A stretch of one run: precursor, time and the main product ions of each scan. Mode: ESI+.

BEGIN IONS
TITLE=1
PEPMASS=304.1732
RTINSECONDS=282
215.031 100
287.127 88
269.115 72
197.020 68
105.036 45
231.099 39
247.095 33
179.006 27
191.065 17
271.131 16
160.998 15
217.083 14
229.083 14
209.076 14
END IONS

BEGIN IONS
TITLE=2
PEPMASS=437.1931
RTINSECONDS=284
435.287 100
377.171 81
437.194 78
317.150 34
117.075 18
131.091 17
378.174 17
133.104 13
175.118 13
257.122 12
215.032 11
417.277 10
129.075 8
149.066 8
END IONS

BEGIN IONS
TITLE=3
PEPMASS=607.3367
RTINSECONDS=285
369.207 100
387.220 95
366.153 31
365.148 24
261.119 20
370.211 20
388.223 15
367.155 15
351.196 12
247.094 10
607.333 8
367.224 7
353.243 7
385.202 7
END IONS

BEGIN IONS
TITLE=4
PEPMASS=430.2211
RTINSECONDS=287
149.065 100
235.141 30
175.118 19
105.037 14
150.068 9
193.093 7
247.125 5
113.064 5
159.071 4
133.107 4
END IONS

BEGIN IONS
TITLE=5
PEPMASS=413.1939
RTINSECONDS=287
149.065 100
105.037 18
150.068 12
113.064 7
175.118 7
235.142 7
117.074 5
133.105 5
159.069 4
215.030 4
193.091 4
END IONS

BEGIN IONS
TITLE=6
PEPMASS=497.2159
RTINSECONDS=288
261.118 100
259.103 69
497.216 21
437.194 18
377.171 13
262.122 12
260.107 10
175.119 7
117.074 7
317.146 6
END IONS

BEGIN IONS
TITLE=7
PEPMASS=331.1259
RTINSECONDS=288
149.065 100
331.126 39
105.038 30
150.068 9
END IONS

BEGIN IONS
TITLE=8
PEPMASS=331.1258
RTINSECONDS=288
149.065 100
105.037 35
331.126 17
150.068 10
215.030 5
197.019 4
END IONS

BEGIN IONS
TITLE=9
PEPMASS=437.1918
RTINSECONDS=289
435.177 100
235.141 48
377.170 38
175.117 30
437.192 17
317.146 15
435.285 11
133.106 9
435.250 8
236.143 8
227.137 7
246.150 7
125.101 6
131.090 6
END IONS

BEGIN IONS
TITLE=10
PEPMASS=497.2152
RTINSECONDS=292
261.118 100
437.191 19
497.215 19
259.102 16
377.169 13
262.122 13
175.118 7
235.141 7
317.148 5
END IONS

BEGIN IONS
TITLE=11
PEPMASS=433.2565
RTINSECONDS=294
227.135 100
125.100 54
245.146 49
189.118 42
171.107 24
97.105 23
415.244 12
228.139 12
397.233 10
153.096 9
135.085 6
107.089 6
83.088 5
126.103 5
END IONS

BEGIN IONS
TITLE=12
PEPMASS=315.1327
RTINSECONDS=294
149.065 100
105.037 36
209.066 11
150.068 9
END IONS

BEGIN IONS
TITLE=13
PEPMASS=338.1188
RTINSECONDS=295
105.038 100
338.116 86
215.029 66
197.018 56
150.988 41
149.062 35
179.003 30
163.082 29
160.996 28
253.025 27
216.031 26
209.035 25
175.115 20
267.071 18
END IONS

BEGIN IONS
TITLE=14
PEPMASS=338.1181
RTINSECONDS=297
338.113 100
105.038 82
215.029 76
197.016 55
336.197 37
253.029 33
285.109 32
150.990 30
109.105 29
179.003 29
147.085 28
123.085 23
END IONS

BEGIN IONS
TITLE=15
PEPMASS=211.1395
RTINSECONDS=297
105.037 100
149.064 52
95.052 14
77.042 8
106.040 5
150.069 5
END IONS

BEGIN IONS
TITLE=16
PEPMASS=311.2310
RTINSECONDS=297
149.064 100
105.037 54
293.221 12
197.019 10
107.090 9
215.031 8
95.051 8
163.118 6
139.115 6
125.101 6
149.100 6
133.107 6
105.073 6
81.073 5
END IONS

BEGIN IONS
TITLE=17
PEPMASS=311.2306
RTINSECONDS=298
149.064 100
105.037 70
235.093 24
215.028 12
95.054 10
145.107 10
109.105 9
119.089 9
197.017 8
93.074 8
217.083 8
95.088 7
123.085 7
139.114 6
END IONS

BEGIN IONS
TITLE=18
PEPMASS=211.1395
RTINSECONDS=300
105.037 100
149.064 46
95.053 12
77.042 7
106.040 6
END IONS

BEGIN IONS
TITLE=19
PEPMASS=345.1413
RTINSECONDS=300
105.037 100
163.081 96
345.142 34
179.076 34
135.049 26
149.065 21
164.084 13
211.138 11
293.220 11
106.040 8
95.090 5
193.126 5
95.052 5
285.113 5
END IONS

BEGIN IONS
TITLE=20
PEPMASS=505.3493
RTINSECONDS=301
505.349 100
233.084 17
503.316 10
267.164 9
215.032 8
503.277 5
285.076 5
261.119 5
227.134 5
117.074 5
197.017 5
285.107 4
293.183 4
261.098 4
END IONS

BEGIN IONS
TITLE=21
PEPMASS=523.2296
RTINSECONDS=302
523.231 100
463.206 81
403.184 42
117.073 20
343.159 19
464.210 19
521.354 18
283.141 17
313.105 16
201.134 16
331.072 15
215.028 13
404.186 10
295.096 9
END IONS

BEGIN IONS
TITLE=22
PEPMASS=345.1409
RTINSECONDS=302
105.037 100
163.080 88
106.040 15
164.083 9
215.029 6
149.065 6
135.049 5
END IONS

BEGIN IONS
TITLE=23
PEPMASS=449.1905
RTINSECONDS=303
449.190 100
333.103 18
334.107 4
447.249 3
233.085 2
149.065 2
139.115 2
261.117 2
105.038 2
241.152 2
257.107 1
215.029 1
247.094 1
125.100 1
END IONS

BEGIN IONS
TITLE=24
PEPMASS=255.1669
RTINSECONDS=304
105.037 100
163.081 43
109.105 29
149.137 26
195.143 25
119.052 23
151.154 20
167.150 18
111.083 16
107.089 16
139.079 16
137.098 12
135.083 11
191.148 10
END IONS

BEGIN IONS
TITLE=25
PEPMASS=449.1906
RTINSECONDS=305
449.191 100
333.104 33
334.106 4
163.080 3
233.085 3
149.065 2
125.101 2
105.037 2
447.250 2
227.132 2
245.145 2
215.028 1
247.090 1
261.116 1
END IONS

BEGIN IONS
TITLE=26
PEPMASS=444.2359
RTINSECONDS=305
149.065 100
233.085 80
163.081 25
105.036 24
234.089 17
133.069 16
261.114 16
333.108 10
159.069 9
285.073 8
143.089 8
267.063 7
217.151 7
227.136 7
END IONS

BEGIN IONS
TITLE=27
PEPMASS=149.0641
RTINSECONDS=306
105.037 100
95.052 31
77.041 26
149.065 18
106.040 10
END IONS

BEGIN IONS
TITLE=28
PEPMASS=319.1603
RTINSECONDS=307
319.161 100
149.064 11
197.119 11
91.058 7
215.027 6
105.037 6
150.068 5
197.016 5
179.007 4
143.090 3
151.068 2
106.042 2
81.072 2
302.265 2
END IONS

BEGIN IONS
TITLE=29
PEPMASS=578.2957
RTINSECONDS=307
337.114 100
261.117 53
338.117 29
365.147 22
201.134 21
143.089 15
262.120 11
523.228 11
261.156 9
366.150 8
463.209 8
159.121 6
403.182 6
95.052 6
END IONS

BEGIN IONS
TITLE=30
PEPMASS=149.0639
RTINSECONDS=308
105.039 100
95.052 32
149.065 20
77.041 19
106.042 13
END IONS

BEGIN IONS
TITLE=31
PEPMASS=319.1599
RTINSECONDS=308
319.161 100
215.029 33
149.064 19
105.036 17
197.118 14
226.223 12
91.056 11
150.067 10
151.070 8
231.031 8
227.223 7
139.047 6
97.069 6
168.046 6
END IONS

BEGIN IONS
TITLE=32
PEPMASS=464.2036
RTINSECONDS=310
149.064 100
149.028 29
105.037 16
150.068 9
193.091 7
150.032 4
END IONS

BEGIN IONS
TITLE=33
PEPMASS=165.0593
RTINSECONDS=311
105.038 100
95.052 50
121.032 49
77.042 39
106.046 13
84.963 12
111.046 9
137.014 6
163.034 5
124.091 5
END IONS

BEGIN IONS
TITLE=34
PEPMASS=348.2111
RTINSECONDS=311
113.063 100
165.060 46
149.064 32
121.031 28
105.036 22
215.029 18
114.067 7
166.066 6
133.107 6
119.089 5
197.019 5
249.156 5
163.081 5
244.093 5
END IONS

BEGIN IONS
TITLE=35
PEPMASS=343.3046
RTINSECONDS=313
240.239 100
163.080 60
105.036 57
241.243 16
149.063 7
183.180 6
135.050 4
END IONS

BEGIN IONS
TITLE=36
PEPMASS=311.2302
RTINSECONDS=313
149.063 100
105.037 51
215.028 16
275.208 9
149.100 9
197.018 8
237.109 8
95.088 7
107.088 7
97.069 6
163.080 5
91.058 5
105.072 5
127.116 5
END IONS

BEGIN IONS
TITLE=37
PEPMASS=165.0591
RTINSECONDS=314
105.039 100
121.036 45
95.051 28
77.042 18
106.047 12
114.044 11
165.058 11
84.961 10
123.047 9
111.048 8
163.034 8
122.037 6
96.055 6
138.026 5
END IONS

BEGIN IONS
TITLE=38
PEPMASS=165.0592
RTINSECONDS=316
105.039 100
121.032 69
95.052 54
77.041 33
114.043 30
106.040 20
84.964 13
111.047 13
123.047 10
165.060 10
96.057 10
56.970 8
122.037 7
163.033 7
END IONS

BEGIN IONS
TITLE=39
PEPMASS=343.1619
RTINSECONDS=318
105.036 100
163.080 99
106.040 13
164.081 8
149.062 7
98.978 7
240.239 6
215.027 6
283.034 4
END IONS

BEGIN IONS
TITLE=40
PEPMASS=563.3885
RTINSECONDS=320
563.389 100
561.353 5
353.106 3
323.190 2
261.116 2
227.132 2
351.195 2
337.114 1
295.093 1
369.202 1
201.137 1
323.085 1
165.094 1
371.220 1
END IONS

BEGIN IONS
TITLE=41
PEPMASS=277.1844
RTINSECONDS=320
275.283 100
277.185 87
257.274 16
274.281 16
215.027 9
105.037 7
89.084 7
106.090 6
79.056 6
107.089 5
88.079 5
81.074 4
197.015 4
119.088 4
END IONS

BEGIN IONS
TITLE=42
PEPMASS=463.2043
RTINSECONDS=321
463.205 100
347.118 19
233.083 5
348.122 3
105.036 1
149.065 1
341.162 1
261.117 1
215.030 1
263.089 1
461.186 1
271.126 1
267.060 1
461.232 1
END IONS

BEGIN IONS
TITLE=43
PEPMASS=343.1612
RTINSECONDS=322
105.036 100
163.079 85
164.084 11
106.041 7
215.027 6
147.016 5
END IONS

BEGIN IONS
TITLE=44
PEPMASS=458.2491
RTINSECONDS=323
149.063 100
163.078 25
105.036 21
150.067 13
347.118 10
233.084 10
173.085 9
193.093 8
261.137 8
159.073 5
215.027 5
115.044 4
455.232 4
END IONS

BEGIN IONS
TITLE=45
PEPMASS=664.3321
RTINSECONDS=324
609.266 100
227.148 94
549.244 67
287.170 57
337.111 48
169.105 46
245.158 37
407.218 37
489.222 33
353.107 32
347.193 30
185.137 29
429.198 28
371.221 24
END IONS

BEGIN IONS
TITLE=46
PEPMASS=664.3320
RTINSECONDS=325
609.266 100
227.148 99
549.244 74
287.171 52
169.106 50
489.219 37
407.216 37
337.112 35
371.220 33
347.193 30
209.138 28
245.159 26
185.138 22
429.195 21
END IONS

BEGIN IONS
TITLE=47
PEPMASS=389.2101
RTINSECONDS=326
140.009 100
154.007 75
219.061 64
163.012 59
237.070 57
321.130 56
265.067 50
210.070 36
307.004 35
182.038 35
209.004 33
149.014 30
303.118 23
363.069 21
END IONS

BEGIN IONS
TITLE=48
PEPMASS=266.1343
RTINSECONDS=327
237.070 100
219.059 90
201.048 29
162.995 23
114.010 22
149.053 22
209.003 21
128.990 20
144.985 19
167.064 18
140.010 17
190.992 17
126.012 16
126.974 16
END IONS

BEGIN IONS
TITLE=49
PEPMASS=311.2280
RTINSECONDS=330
149.063 100
105.036 41
147.047 13
119.052 12
109.103 5
END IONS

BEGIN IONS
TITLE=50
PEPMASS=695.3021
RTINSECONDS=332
695.304 100
635.281 55
575.259 21
253.162 19
371.218 16
636.286 13
353.208 11
515.230 11
383.160 10
351.219 9
385.194 7
455.213 7
395.194 7
254.167 6
END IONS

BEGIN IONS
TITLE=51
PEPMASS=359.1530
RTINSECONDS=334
163.079 100
105.036 87
359.154 38
149.061 9
215.030 8
106.039 6
93.072 6
105.072 6
164.083 5
357.207 5
163.043 5
179.002 4
95.051 4
197.020 4
END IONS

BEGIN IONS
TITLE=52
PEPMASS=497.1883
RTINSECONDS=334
497.187 100
261.115 66
233.083 22
381.102 14
285.071 12
262.119 8
215.027 7
267.059 5
105.036 5
303.037 5
149.064 5
197.017 4
133.089 3
END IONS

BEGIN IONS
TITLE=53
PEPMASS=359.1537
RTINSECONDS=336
163.079 100
105.036 98
147.048 52
359.153 43
149.063 18
148.050 11
209.068 10
164.079 9
215.027 7
106.039 7
125.062 6
151.115 5
95.049 5
197.013 5
END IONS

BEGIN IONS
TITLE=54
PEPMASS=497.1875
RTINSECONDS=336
497.187 100
261.116 42
277.073 15
215.028 8
262.118 7
285.073 7
129.055 7
267.057 5
105.036 4
197.017 3
133.087 3
303.035 3
375.147 3
278.071 3
END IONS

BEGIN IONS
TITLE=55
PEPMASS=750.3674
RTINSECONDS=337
695.302 100
253.164 63
635.276 54
313.186 53
373.210 27
575.256 24
195.121 22
493.248 18
271.175 16
515.231 16
433.231 13
553.276 13
613.293 11
254.166 10
END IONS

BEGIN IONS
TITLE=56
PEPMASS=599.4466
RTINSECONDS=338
365.145 100
261.114 49
407.065 42
117.094 26
409.060 21
359.153 19
175.136 14
597.350 12
227.132 12
315.097 11
267.060 10
408.068 10
215.026 10
369.202 10
END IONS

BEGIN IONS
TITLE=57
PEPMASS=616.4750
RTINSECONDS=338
337.111 100
303.125 82
117.095 54
613.311 31
540.014 29
338.114 28
175.136 26
477.997 19
233.179 17
307.100 14
614.320 14
149.064 14
379.120 12
304.127 12
END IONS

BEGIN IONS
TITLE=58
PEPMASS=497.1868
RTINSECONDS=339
497.187 100
261.115 20
233.084 13
381.102 10
285.070 4
305.105 3
262.117 2
267.058 2
149.064 2
157.088 2
215.027 2
382.101 2
303.035 1
105.036 1
END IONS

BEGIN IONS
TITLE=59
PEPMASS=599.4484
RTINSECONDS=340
365.144 100
261.115 44
407.063 37
117.094 16
366.143 12
596.350 12
215.028 10
597.377 9
175.138 9
315.098 9
319.190 8
409.056 8
597.343 8
149.063 8
END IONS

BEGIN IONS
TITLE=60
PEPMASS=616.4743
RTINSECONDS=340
337.111 100
261.114 99
379.121 94
540.012 94
117.093 88
303.129 81
175.137 52
381.138 47
307.099 36
149.062 36
613.309 30
558.029 29
283.032 26
614.302 24
END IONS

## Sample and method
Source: Homo sapiens
Instrument: maXis
Preparation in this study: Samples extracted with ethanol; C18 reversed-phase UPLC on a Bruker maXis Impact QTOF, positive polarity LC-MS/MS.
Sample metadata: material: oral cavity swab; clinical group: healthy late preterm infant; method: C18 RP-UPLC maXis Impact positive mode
